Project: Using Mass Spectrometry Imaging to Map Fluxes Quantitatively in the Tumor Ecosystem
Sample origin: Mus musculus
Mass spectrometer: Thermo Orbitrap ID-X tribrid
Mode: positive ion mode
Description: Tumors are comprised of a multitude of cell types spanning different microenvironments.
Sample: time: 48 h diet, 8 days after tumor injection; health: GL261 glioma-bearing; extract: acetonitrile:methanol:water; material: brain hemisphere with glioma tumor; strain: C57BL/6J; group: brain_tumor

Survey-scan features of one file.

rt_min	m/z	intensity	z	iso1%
0.84	767.608	4.9e5	-	-
0.84	706.538	3.5e5	1	43
0.84	267.172	2.2e5	-	-
0.84	744.603	1.9e5	-	-
0.84	98.984	1.2e5	-	-
0.84	430.387	1.1e5	-	-
0.84	570.283	1.0e5	1	49
0.84	753.633	1.0e5	-	-
0.84	780.554	9.2e4	-	-
0.84	855.572	9.0e4	-	-
0.87	731.607	6.5e5	1	52
0.87	729.591	5.6e5	1	37
0.87	173.477	4.0e5	-	-
0.87	792.603	3.7e5	-	-
0.87	445.288	2.8e5	2	44
0.87	467.301	1.5e5	2	53
0.87	119.086	1.5e5	-	-
0.87	828.516	8.9e4	-	-
0.89	415.212	2.6e6	1	24
0.89	432.238	1.3e6	1	24
0.89	696.438	9.2e5	1	43
0.89	113.060	5.1e5	-	-
0.89	740.464	4.7e5	1	32
0.89	423.275	3.7e5	2	35
0.89	247.154	3.5e5	-	-
0.89	370.736	2.3e5	2	47
0.89	784.490	2.2e5	1	31
0.89	745.606	2.0e5	-	-
0.89	392.749	1.6e5	2	30
0.89	486.435	1.5e5	-	-
0.89	489.314	1.1e5	-	-
0.89	781.655	1.0e5	-	-
0.89	348.722	1.0e5	-	-
0.89	90.066	1.0e5	-	-
0.92	564.359	1.9e6	1	26
0.92	608.385	1.8e6	1	28
0.92	652.412	1.5e6	1	29
0.92	251.185	5.3e5	1	16
0.92	401.262	4.9e5	2	35
0.92	379.249	4.4e5	2	40
0.92	526.293	3.9e5	1	28
0.92	428.373	2.7e5	1	26
0.92	473.265	2.5e5	-	-
0.92	464.314	1.3e5	-	-
0.92	503.296	1.0e5	-	-
0.92	217.107	9.7e4	-	-
0.95	520.333	2.1e6	1	22
0.95	476.307	1.9e6	1	20
0.95	448.342	5.0e5	1	33
0.95	529.303	1.2e5	-	-
0.95	357.236	1.1e5	-	-
0.95	221.175	9.3e4	-	-
0.98	117.091	1.6e6	-	-
0.98	432.280	1.4e6	1	19
0.98	426.358	8.8e5	1	34
0.98	388.254	8.1e5	1	17
0.98	522.356	7.9e5	1	34
0.98	193.141	6.6e5	-	-
0.98	194.147	5.4e5	-	-
0.98	485.431	3.7e5	-	-
0.98	525.365	3.2e5	1	31
0.98	175.133	3.1e5	-	-
0.98	209.138	2.6e5	-	-
0.98	117.090	2.4e5	-	-
0.98	502.293	1.8e5	-	-
0.98	412.383	1.5e5	1	36
0.98	406.362	1.3e5	-	-
0.98	507.377	1.2e5	-	-
0.98	115.075	1.2e5	-	-
0.98	571.350	1.1e5	-	-
0.98	407.366	1.1e5	-	-
0.98	547.350	1.1e5	-	-
1.01	496.340	2.3e6	1	28
1.01	400.342	9.0e5	1	27
1.01	524.371	6.9e5	1	28
1.01	499.350	6.1e5	1	35
1.01	372.311	4.0e5	1	27
1.01	344.228	3.6e5	-	-
1.01	122.096	3.6e5	-	-
1.01	398.327	3.4e5	1	18
1.01	544.340	3.0e5	1	41
1.01	568.340	2.0e5	1	49
1.01	210.170	2.0e5	-	-
1.01	408.369	1.9e5	-	-
1.01	410.376	1.7e5	-	-
1.01	509.384	1.7e5	1	52
1.01	215.125	1.7e5	-	-
1.01	482.324	1.5e5	-	-
1.01	424.342	1.4e5	1	31
1.01	527.381	1.3e5	1	39
1.01	327.202	1.2e5	-	-
1.01	81.045	1.2e5	-	-
1.01	411.379	1.2e5	-	-
1.01	409.372	1.1e5	-	-
1.01	511.390	1.1e5	1	50
1.01	504.367	9.9e4	-	-
1.01	382.344	9.4e4	-	-
1.04	239.149	3.3e5	-	-
1.04	370.295	2.1e5	-	-
1.04	283.175	1.5e5	-	-
1.04	508.380	1.4e5	-	-
1.04	506.373	1.3e5	-	-
1.04	505.370	1.1e5	-	-
1.04	380.338	1.1e5	-	-
1.04	378.331	1.1e5	-	-
1.06	195.120	1.2e6	-	-
1.06	89.059	1.6e5	-	-
1.06	79.042	1.4e5	-	-
1.06	144.981	1.3e5	-	-
1.09	233.915	3.5e5	-	-
1.09	194.084	1.3e5	-	-
1.09	212.092	1.1e5	-	-
1.09	232.154	9.7e4	-	-
1.12	123.055	1.2e6	1	5
1.12	212.095	1.1e6	1	6
1.12	171.113	3.1e5	-	-
1.12	123.054	3.1e5	-	-
1.12	114.090	2.3e5	-	-
1.28	123.055	3.9e6	1	6
1.31	92.037	6.3e5	1	5
1.31	81.045	1.3e5	-	-
1.31	80.049	1.2e5	-	-
1.34	79.042	1.2e5	-	-
1.50	122.096	2.4e5	-	-
1.66	92.037	7.5e5	-	-
1.69	79.042	1.8e5	-	-
1.69	91.029	1.5e5	-	-
1.75	122.096	1.2e6	1	9
1.78	122.097	1.3e6	1	8
1.78	496.340	9.2e5	1	27
1.78	499.350	2.7e5	1	29
1.78	522.356	1.9e5	1	30
1.78	524.371	1.8e5	1	30
1.78	482.324	1.2e5	1	26
1.78	300.290	1.1e5	1	26
1.78	400.342	9.8e4	1	24
1.81	136.112	1.5e5	1	9
1.81	91.054	9.2e4	-	-
1.81	372.311	8.4e4	1	25
1.84	80.049	5.6e5	1	3
1.84	271.075	4.9e5	-	-
1.84	310.201	1.4e5	-	-
1.84	80.049	1.1e5	1	14
1.84	124.052	8.6e4	-	-
1.84	153.066	8.5e4	-	-
1.87	92.037	7.8e5	1	4
1.87	79.042	1.9e5	-	-
1.90	250.093	1.4e5	1	11
1.93	81.045	1.7e5	-	-
1.96	220.118	2.4e6	1	10
1.96	202.107	1.8e5	1	9
2.11	171.076	8.5e4	1	7
2.14	92.036	1.8e5	-	-
2.17	246.170	1.9e5	1	13
2.26	81.045	1.8e5	-	-
2.26	79.042	1.7e5	1	4
2.32	136.062	2.4e5	-	-
2.32	91.029	1.4e5	-	-
2.36	92.037	6.8e5	1	5
2.39	141.066	2.7e5	1	10
2.42	92.037	6.9e5	-	-
2.52	92.036	2.3e5	-	-
2.55	136.062	3.8e6	1	1
2.55	273.116	8.3e5	-	-
2.55	92.037	7.9e5	-	-
2.55	235.164	1.1e5	-	-
2.55	276.125	8.4e4	-	-
2.58	268.100	1.5e6	1	15
2.58	232.154	2.9e5	-	-
2.58	234.161	2.9e5	-	-
2.58	236.168	2.7e5	1	10
2.58	233.158	8.6e4	-	-
2.60	271.109	2.0e5	-	-
2.66	268.104	2.0e7	1	15
2.66	273.121	1.1e7	1	31
2.66	136.062	5.6e6	1	13
2.66	272.117	2.7e6	-	-
2.66	268.100	2.6e6	1	18
2.66	271.114	2.5e6	-	-
2.66	273.116	1.3e6	1	14
2.66	276.131	1.3e6	-	-
2.66	136.060	1.1e6	1	11
2.66	277.134	5.1e5	1	24
2.66	274.119	4.9e5	1	26
2.66	269.101	4.4e5	1	23
2.66	272.113	3.4e5	-	-
2.66	139.072	2.3e5	-	-
2.66	201.039	1.3e5	-	-
2.66	140.075	1.2e5	1	18
2.66	173.478	1.2e5	-	-
2.66	479.192	1.0e5	1	29
2.66	67.026	9.1e4	-	-
2.69	268.095	1.7e5	-	-
2.72	173.477	9.6e4	-	-
2.75	114.066	7.8e5	1	3
2.75	114.065	1.4e5	1	17
2.81	92.037	7.0e5	-	-
2.84	115.070	8.8e4	-	-
2.97	114.066	1.5e6	-	-
3.00	81.045	1.8e5	-	-
3.00	79.042	1.7e5	1	4
3.03	92.037	7.3e5	1	5
3.10	122.096	1.5e5	1	9
3.13	92.037	7.3e5	-	-
3.13	81.045	1.7e5	-	-
3.13	139.051	1.6e5	-	-
3.19	137.046	5.0e6	-	-
3.22	137.044	7.5e5	-	-
3.28	137.046	6.6e6	1	4
3.28	138.049	1.3e6	-	-
3.28	140.056	5.7e5	1	7
3.28	141.059	2.6e5	1	4
3.31	221.149	2.4e5	1	7
3.31	220.145	1.8e5	-	-
3.31	218.139	1.1e5	-	-
3.31	219.142	9.5e4	-	-
3.34	141.059	2.3e5	1	4
3.38	92.036	1.8e5	-	-
3.38	332.331	1.6e5	1	25
3.38	139.051	1.5e5	-	-
3.44	91.029	1.5e5	-	-
3.44	166.085	1.1e5	-	-
3.47	120.081	2.6e5	-	-
3.50	166.085	5.5e5	-	-
3.53	120.081	1.5e6	1	10
3.57	118.065	1.9e5	-	-
3.57	167.089	1.2e5	1	5
3.60	120.080	1.8e6	1	9
3.60	120.079	5.2e5	1	5
3.60	144.982	9.3e4	1	5
3.60	103.053	8.9e4	1	12
3.63	166.086	2.1e6	1	10
3.63	121.084	1.9e5	1	3
3.63	204.123	1.0e5	-	-
3.66	137.046	3.7e5	-	-
3.66	103.054	3.6e5	1	7
3.66	91.029	1.3e5	-	-
3.66	76.076	1.1e5	1	3
3.72	92.037	6.5e5	-	-
3.79	112.051	1.6e5	1	6
3.82	91.029	1.5e5	-	-
3.82	144.982	1.2e5	-	-
3.82	157.061	1.2e5	1	6
3.89	81.045	1.5e5	-	-
3.89	212.092	8.8e4	-	-
3.92	204.122	2.9e6	-	-
3.95	118.086	6.9e6	1	2
3.95	262.165	4.3e5	1	11
3.95	132.101	4.0e5	-	-
3.95	171.113	1.1e5	-	-
4.01	204.119	1.1e6	1	11
4.01	268.104	1.0e6	-	-
4.01	92.037	8.5e5	1	5
4.01	273.121	5.3e5	1	20
4.01	173.478	3.5e5	-	-
4.01	204.118	2.6e5	-	-
4.01	136.062	2.3e5	-	-
4.01	304.300	1.9e5	-	-
4.01	241.155	1.4e5	-	-
4.01	123.055	1.2e5	-	-
4.01	122.096	1.1e5	-	-
4.04	118.086	1.5e7	1	5
4.04	118.085	2.4e6	1	5
4.07	206.130	2.7e7	1	4
4.07	204.123	1.3e7	-	-
4.07	205.126	5.0e6	-	-
4.07	207.133	1.9e6	1	7
4.07	132.102	1.5e6	1	6
4.07	138.049	1.4e6	1	5
4.07	137.044	1.3e6	-	-
4.07	205.123	6.3e5	-	-
4.07	86.096	5.2e5	1	5
4.07	85.028	5.1e5	-	-
4.07	132.100	2.7e5	-	-
4.07	137.043	2.0e5	-	-
4.07	173.476	1.5e5	-	-
4.07	144.102	1.2e5	-	-
4.10	137.045	2.7e6	-	-
4.10	542.186	3.0e5	1	49
4.10	86.096	1.4e5	-	-
4.10	547.202	1.2e5	-	-
4.10	85.028	1.1e5	-	-
4.10	272.098	1.1e5	-	-
4.10	291.070	1.0e5	-	-
4.13	138.049	2.1e6	1	13
4.13	269.088	6.1e5	1	16
4.13	274.105	4.2e5	1	23
4.13	141.059	4.0e5	1	17
4.13	537.169	1.8e5	1	39
4.13	544.192	1.3e5	-	-
4.13	273.101	1.1e5	-	-
4.13	546.199	9.8e4	-	-
4.13	541.182	9.0e4	-	-
4.13	545.196	8.8e4	-	-
4.13	548.206	8.5e4	-	-
4.16	118.086	4.4e6	-	-
4.16	139.052	1.5e6	-	-
4.16	140.056	8.9e5	1	6
4.16	138.043	1.5e5	1	16
4.19	137.044	1.8e6	1	15
4.28	132.102	9.6e5	-	-
4.28	92.037	6.2e5	-	-
4.38	150.057	6.1e5	1	10
4.38	144.982	9.6e4	-	-
4.41	133.032	5.4e5	1	15
4.41	138.055	3.1e5	1	5
4.41	250.156	2.7e5	-	-
4.41	252.163	2.1e5	1	7
4.41	248.149	2.0e5	-	-
4.41	251.159	8.5e4	-	-
4.44	104.053	2.7e5	1	10
4.44	144.982	2.1e5	-	-
4.47	150.058	2.4e6	-	-
4.47	150.057	5.1e5	1	4
4.47	212.092	9.4e4	-	-
4.50	92.036	1.6e5	-	-
4.53	92.037	6.5e5	-	-
4.53	188.069	1.8e5	-	-
4.57	205.096	2.1e5	-	-
4.57	115.060	1.5e5	-	-
4.57	91.029	1.3e5	1	6
4.57	116.063	1.0e5	-	-
4.60	112.049	2.1e5	1	3
4.63	244.093	4.4e5	1	8
4.63	118.065	1.1e5	1	7
4.66	188.071	1.3e6	1	11
4.66	205.097	6.1e5	1	10
4.66	115.061	3.7e5	1	9
4.66	116.064	2.6e5	-	-
4.66	114.057	2.5e5	-	-
4.66	487.178	2.4e5	1	21
4.66	113.054	2.2e5	1	3
4.69	146.060	1.3e5	1	9
4.73	104.071	2.2e5	1	3
4.76	144.982	3.0e5	1	4
4.79	137.046	1.1e5	-	-
4.82	81.045	1.5e5	-	-
4.82	171.113	1.4e5	-	-
4.82	91.029	1.3e5	-	-
4.85	212.092	1.1e5	-	-
4.89	72.081	4.8e5	1	4
4.89	72.080	1.3e5	1	4
4.92	72.081	6.1e5	1	3
4.92	92.037	5.6e5	-	-
4.92	130.086	3.3e5	1	5
4.92	116.070	1.1e5	-	-
4.95	118.086	1.4e6	1	5
4.95	118.085	2.4e5	1	4
4.95	206.130	9.6e4	-	-
4.98	119.080	1.8e5	-	-
4.98	268.104	1.7e5	1	12
5.02	121.087	5.2e5	-	-
5.02	70.065	1.7e5	1	8
5.08	116.071	6.2e6	1	9
5.08	121.087	1.3e6	-	-
5.08	116.069	1.2e6	1	7
5.08	120.084	9.0e5	1	10
5.08	119.081	7.7e5	1	14
5.08	117.074	4.9e5	1	11
5.08	74.079	2.7e5	-	-
5.08	120.083	1.4e5	-	-
5.08	72.072	9.7e4	-	-
5.11	92.037	6.0e5	-	-
5.11	144.982	4.2e5	1	3
5.11	73.075	1.8e5	-	-
5.11	79.042	1.8e5	-	-
5.11	152.056	1.6e5	-	-
5.17	81.045	1.2e5	1	5
5.21	231.170	1.5e5	1	11
5.21	289.116	1.1e5	1	30
5.24	152.057	8.7e5	1	15
5.24	276.144	3.2e5	1	13
5.24	284.099	1.9e5	1	16
5.24	91.029	1.1e5	-	-
5.24	122.096	1.0e5	-	-
5.27	144.982	5.6e5	1	2
5.27	170.092	5.0e5	1	7
5.27	152.055	9.8e4	-	-
5.30	163.115	1.9e6	1	12
5.30	163.113	2.6e5	-	-
5.30	160.131	1.2e5	-	-
5.33	162.112	5.0e7	1	9
5.33	136.076	5.8e5	1	10
5.33	123.044	1.6e5	-	-
5.33	147.044	1.3e5	-	-
5.36	102.091	2.4e5	-	-
5.36	103.039	1.9e5	-	-
5.36	173.477	1.0e5	-	-
5.36	162.105	8.9e4	-	-
5.40	163.110	1.5e5	-	-
5.40	95.049	1.1e5	-	-
5.43	160.133	5.8e6	1	6
5.43	146.118	3.8e6	1	5
5.43	182.081	2.5e6	1	5
5.43	136.076	7.6e5	1	7
5.43	165.054	6.9e5	1	6
5.43	146.116	5.3e5	-	-
5.43	91.054	4.2e5	1	7
5.43	182.079	3.1e5	-	-
5.43	119.049	2.1e5	1	8
